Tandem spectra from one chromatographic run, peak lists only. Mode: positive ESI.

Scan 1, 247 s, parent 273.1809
mz: 96.081; 97.065; 100.076; 111.044; 114.092; 128.071; 129.091; 146.118; 178.123; 180.139; 190.944; 206.118; 208.955; 224.129; 226.967; 228.160; 242.139; 244.949; 256.155; 273.181
height: 570; 32; 109; 83; 999; 184; 435; 131; 185; 82; 26; 537; 386; 875; 92; 420; 36; 126; 862; 184

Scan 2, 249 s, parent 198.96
mz: 78.997; 97.008; 106.992; 125.003; 148.019; 158.003; 176.014
height: 44; 189; 422; 999; 27; 472; 298

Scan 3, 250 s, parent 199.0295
mz: 78.997; 97.008; 106.992; 125.003; 148.019; 158.003; 176.014
height: 43; 177; 426; 999; 29; 480; 306

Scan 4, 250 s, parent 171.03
mz: 78.997; 97.008; 102.013; 120.024; 130.008; 148.019
height: 91; 695; 30; 428; 571; 999

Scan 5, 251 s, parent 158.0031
mz: 78.997; 97.008; 106.992; 125.002; 148.018; 158.003
height: 110; 436; 482; 999; 21; 22

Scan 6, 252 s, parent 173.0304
mz: 97.008; 99.003; 122.019; 132.004; 150.014; 173.030
height: 25; 111; 622; 216; 999; 28

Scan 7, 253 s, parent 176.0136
mz: 78.997; 97.008; 106.992; 125.003; 130.008; 148.019; 158.003; 166.029; 176.014
height: 45; 251; 387; 999; 25; 56; 244; 25; 164

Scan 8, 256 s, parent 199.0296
mz: 78.997; 97.008; 106.992; 125.003; 148.019; 158.003; 176.014
height: 39; 182; 424; 999; 29; 484; 309

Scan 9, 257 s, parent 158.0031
mz: 78.997; 97.008; 106.992; 125.002; 148.018; 158.003
height: 98; 412; 469; 999; 20; 21

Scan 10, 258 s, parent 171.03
mz: 78.997; 97.008; 102.013; 120.024; 130.008; 148.019
height: 91; 737; 35; 436; 577; 999

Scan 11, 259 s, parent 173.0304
mz: 97.008; 99.003; 122.019; 132.004; 150.014; 173.030
height: 25; 109; 627; 212; 999; 30

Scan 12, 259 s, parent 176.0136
mz: 78.997; 97.008; 106.992; 125.003; 130.008; 148.019; 158.003; 166.029; 176.014
height: 44; 249; 387; 999; 25; 56; 240; 26; 165

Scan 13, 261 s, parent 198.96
mz: 78.997; 97.008; 106.992; 125.003; 148.019; 158.003; 176.014
height: 43; 195; 435; 999; 27; 453; 291

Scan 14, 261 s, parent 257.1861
mz: 81.070; 98.097; 100.076; 111.044; 128.071; 130.123; 180.138; 208.134; 212.165; 222.149; 225.160; 240.160
height: 55; 999; 56; 46; 84; 23; 47; 194; 108; 51; 52; 149

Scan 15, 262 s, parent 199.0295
mz: 78.997; 97.008; 106.992; 125.003; 148.019; 158.003; 176.014
height: 39; 180; 421; 999; 28; 476; 312

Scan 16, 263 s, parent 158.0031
mz: 78.997; 97.008; 106.992; 125.002; 148.018; 158.003
height: 104; 433; 476; 999; 22; 23

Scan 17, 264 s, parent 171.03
mz: 78.997; 97.008; 102.013; 120.024; 130.008; 148.019
height: 85; 717; 28; 434; 570; 999

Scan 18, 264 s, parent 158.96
mz: 78.997; 88.969; 90.948; 97.008; 106.992; 107.951; 107.995; 108.958; 125.003; 125.961; 126.006; 128.951; 135.946; 146.962; 148.019; 153.956
height: 87; 65; 66; 544; 373; 50; 116; 24; 999; 87; 317; 271; 136; 246; 24; 129

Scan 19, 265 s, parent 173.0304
mz: 97.008; 99.003; 122.019; 132.004; 150.014; 173.030
height: 24; 109; 628; 216; 999; 28

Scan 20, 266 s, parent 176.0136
mz: 78.997; 97.008; 106.992; 125.003; 130.008; 148.019; 158.003; 166.029; 176.014
height: 45; 246; 386; 999; 24; 58; 243; 29; 168

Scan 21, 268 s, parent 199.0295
mz: 78.997; 97.008; 106.992; 125.003; 148.019; 158.003; 176.014
height: 38; 179; 424; 999; 28; 479; 304

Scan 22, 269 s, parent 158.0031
mz: 78.997; 97.008; 106.992; 125.003; 148.019; 158.003
height: 102; 440; 474; 999; 20; 21

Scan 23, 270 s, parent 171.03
mz: 78.997; 97.008; 102.013; 120.024; 130.008; 148.019
height: 90; 712; 29; 428; 579; 999

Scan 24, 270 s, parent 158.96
mz: 78.997; 88.969; 90.948; 97.008; 106.992; 107.951; 107.995; 108.958; 125.003; 125.961; 126.006; 128.951; 135.946; 146.962; 148.019; 153.956
height: 81; 61; 75; 569; 373; 46; 112; 26; 999; 87; 317; 275; 140; 230; 29; 121

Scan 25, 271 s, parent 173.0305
mz: 97.008; 99.003; 122.019; 132.004; 150.014; 173.030
height: 26; 110; 625; 218; 999; 29

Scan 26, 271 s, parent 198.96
mz: 78.997; 97.008; 106.992; 125.003; 148.019; 158.003; 176.014
height: 39; 185; 415; 999; 31; 472; 294

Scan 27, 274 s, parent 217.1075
mz: 83.049; 85.065; 89.023; 89.060; 101.060; 111.044; 125.003; 127.076; 129.055; 148.019; 155.071; 158.004; 166.029; 173.081; 176.014; 188.974; 196.962; 198.958; 199.097; 206.984; 214.972; 217.108
height: 148; 29; 26; 102; 133; 548; 23; 42; 247; 26; 999; 26; 57; 863; 63; 68; 31; 24; 90; 51; 23; 625

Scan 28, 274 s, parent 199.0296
mz: 78.997; 97.008; 106.992; 125.003; 148.019; 158.003; 176.014
height: 39; 172; 414; 999; 27; 476; 310

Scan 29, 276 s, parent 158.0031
mz: 78.997; 97.008; 106.992; 125.003; 148.019; 158.003
height: 101; 429; 474; 999; 21; 21

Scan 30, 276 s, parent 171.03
mz: 78.997; 97.008; 102.013; 120.024; 130.008; 148.019
height: 90; 718; 32; 432; 588; 999

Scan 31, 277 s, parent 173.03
mz: 97.008; 99.003; 122.019; 132.004; 150.014; 173.030
height: 27; 108; 630; 211; 999; 29

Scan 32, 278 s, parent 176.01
mz: 78.997; 97.008; 106.992; 125.003; 130.008; 148.019; 158.003; 166.029; 176.014
height: 46; 256; 389; 999; 26; 56; 241; 30; 161

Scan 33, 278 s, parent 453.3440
mz: 83.086; 100.112; 111.045; 117.139; 127.087; 128.071; 139.087; 140.071; 182.154; 192.138; 209.165; 210.149; 226.192; 227.176; 228.160; 308.269; 326.280; 335.244; 336.228; 417.323; 435.334; 453.344
height: 16; 228; 14; 7; 11; 24; 28; 12; 70; 7; 243; 209; 87; 12; 18; 9; 39; 13; 86; 16; 324; 999

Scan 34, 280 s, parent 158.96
mz: 78.997; 88.969; 90.948; 97.008; 106.992; 107.951; 107.995; 108.958; 125.003; 125.961; 126.006; 128.951; 135.945; 146.961; 148.019; 153.956
height: 89; 58; 65; 557; 366; 44; 115; 25; 999; 87; 311; 248; 135; 241; 28; 110

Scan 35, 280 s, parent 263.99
mz: 173.006; 178.971; 194.966; 222.961; 235.993; 240.972; 241.105; 254.003
height: 88; 133; 32; 999; 33; 254; 70; 20

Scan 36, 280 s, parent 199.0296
mz: 78.997; 97.008; 106.992; 125.003; 148.019; 158.003; 176.014
height: 39; 179; 418; 999; 28; 476; 301

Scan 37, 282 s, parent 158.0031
mz: 78.997; 97.008; 106.992; 125.002; 148.018; 158.003
height: 92; 430; 465; 999; 23; 21

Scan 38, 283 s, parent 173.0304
mz: 97.008; 99.003; 122.019; 132.004; 150.014; 173.030
height: 27; 108; 637; 219; 999; 29

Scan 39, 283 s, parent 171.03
mz: 78.997; 97.008; 102.013; 120.024; 130.008; 148.019
height: 87; 723; 28; 442; 572; 999

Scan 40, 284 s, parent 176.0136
mz: 78.997; 97.008; 106.992; 125.003; 130.008; 148.019; 158.003; 166.029; 176.014
height: 46; 246; 391; 999; 26; 60; 244; 30; 165

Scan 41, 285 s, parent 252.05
mz: 84.960; 113.964; 178.971; 179.975; 183.925; 185.940; 207.116; 210.951; 211.145; 222.961; 223.965; 227.035; 228.921; 228.962; 229.031; 231.010; 232.989; 235.111; 241.975; 246.929; 249.022; 252.047
height: 166; 31; 89; 100; 51; 54; 151; 362; 28; 133; 370; 444; 239; 193; 999; 742; 73; 200; 92; 139; 28; 123

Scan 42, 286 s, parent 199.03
mz: 78.997; 97.008; 106.992; 125.003; 148.019; 158.003; 176.014
height: 41; 181; 426; 999; 31; 486; 312

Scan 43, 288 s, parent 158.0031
mz: 78.997; 97.008; 106.992; 125.002; 148.018; 158.003
height: 92; 421; 458; 999; 23; 21

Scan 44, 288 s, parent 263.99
mz: 173.006; 178.971; 194.967; 222.962; 235.993; 240.972; 241.105
height: 92; 133; 27; 999; 32; 238; 75

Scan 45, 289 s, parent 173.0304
mz: 97.008; 99.003; 122.019; 132.004; 150.014; 173.030
height: 25; 108; 632; 220; 999; 31

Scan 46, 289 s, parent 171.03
mz: 78.997; 97.008; 102.013; 120.024; 130.008; 148.019
height: 94; 686; 30; 414; 555; 999

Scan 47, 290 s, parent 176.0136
mz: 78.997; 97.008; 106.992; 125.003; 130.008; 148.019; 158.003; 166.029; 176.014
height: 46; 250; 386; 999; 26; 58; 247; 33; 171

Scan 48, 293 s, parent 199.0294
mz: 78.997; 97.008; 106.992; 125.002; 148.018; 158.003; 176.013
height: 39; 182; 421; 999; 28; 463; 297

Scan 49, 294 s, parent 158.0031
mz: 78.997; 97.008; 106.992; 125.002; 148.018; 158.003
height: 86; 420; 448; 999; 24; 21

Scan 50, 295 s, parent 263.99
mz: 173.006; 178.971; 194.966; 222.961; 235.993; 240.972; 241.105
height: 100; 132; 26; 999; 32; 239; 75

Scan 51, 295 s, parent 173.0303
mz: 97.008; 99.003; 122.019; 132.004; 150.014; 173.030
height: 26; 110; 631; 217; 999; 29

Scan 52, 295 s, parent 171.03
mz: 78.997; 97.008; 102.013; 120.024; 130.008; 148.019
height: 87; 694; 30; 428; 568; 999

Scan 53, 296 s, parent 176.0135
mz: 78.997; 97.008; 106.992; 125.003; 130.008; 148.019; 158.003; 166.029; 176.013
height: 42; 250; 368; 999; 24; 58; 238; 34; 170

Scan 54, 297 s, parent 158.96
mz: 78.997; 88.969; 90.948; 97.008; 106.992; 107.951; 107.995; 108.958; 125.003; 125.961; 126.006; 128.951; 135.945; 146.961; 148.019; 153.956
height: 80; 55; 61; 539; 367; 47; 108; 22; 999; 80; 307; 249; 127; 228; 26; 106

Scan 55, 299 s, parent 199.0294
mz: 78.997; 97.008; 106.992; 125.003; 148.019; 158.003; 176.013
height: 39; 182; 430; 999; 31; 475; 301

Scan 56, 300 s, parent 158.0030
mz: 78.997; 97.008; 106.992; 125.002; 148.018; 158.003
height: 101; 444; 460; 999; 27; 22

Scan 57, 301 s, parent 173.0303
mz: 97.008; 99.003; 122.019; 132.004; 150.014; 173.030
height: 25; 108; 624; 217; 999; 33

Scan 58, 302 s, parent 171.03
mz: 78.997; 97.008; 102.013; 120.024; 130.008; 148.019
height: 83; 686; 31; 417; 568; 999

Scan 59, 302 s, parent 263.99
mz: 173.006; 178.971; 194.966; 222.961; 235.993; 240.972; 241.105
height: 105; 127; 29; 999; 28; 253; 95

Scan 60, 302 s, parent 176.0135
mz: 78.997; 97.008; 106.992; 125.003; 130.008; 148.019; 158.003; 166.029; 176.014
height: 47; 255; 384; 999; 25; 61; 246; 34; 167

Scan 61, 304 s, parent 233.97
mz: 78.997; 84.960; 97.008; 102.971; 105.034; 120.981; 150.014; 183.024; 185.039; 186.978; 192.941; 201.034; 208.955; 210.951; 211.018; 228.962; 228.984; 229.029; 233.967
height: 31; 407; 270; 87; 168; 33; 47; 68; 48; 41; 35; 194; 66; 859; 391; 456; 30; 999; 49

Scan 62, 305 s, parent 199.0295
mz: 78.997; 97.008; 106.992; 125.003; 148.019; 158.003; 176.013
height: 43; 180; 420; 999; 31; 480; 305

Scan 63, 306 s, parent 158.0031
mz: 78.997; 97.008; 106.992; 125.002; 148.018
height: 100; 436; 472; 999; 24

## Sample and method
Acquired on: Q-Exactive
Study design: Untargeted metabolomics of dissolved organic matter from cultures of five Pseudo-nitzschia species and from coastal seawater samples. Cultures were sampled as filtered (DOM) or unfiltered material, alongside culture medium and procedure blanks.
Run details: run type: blank
Title: Pseudonitzschia Metabolomes
MassIVE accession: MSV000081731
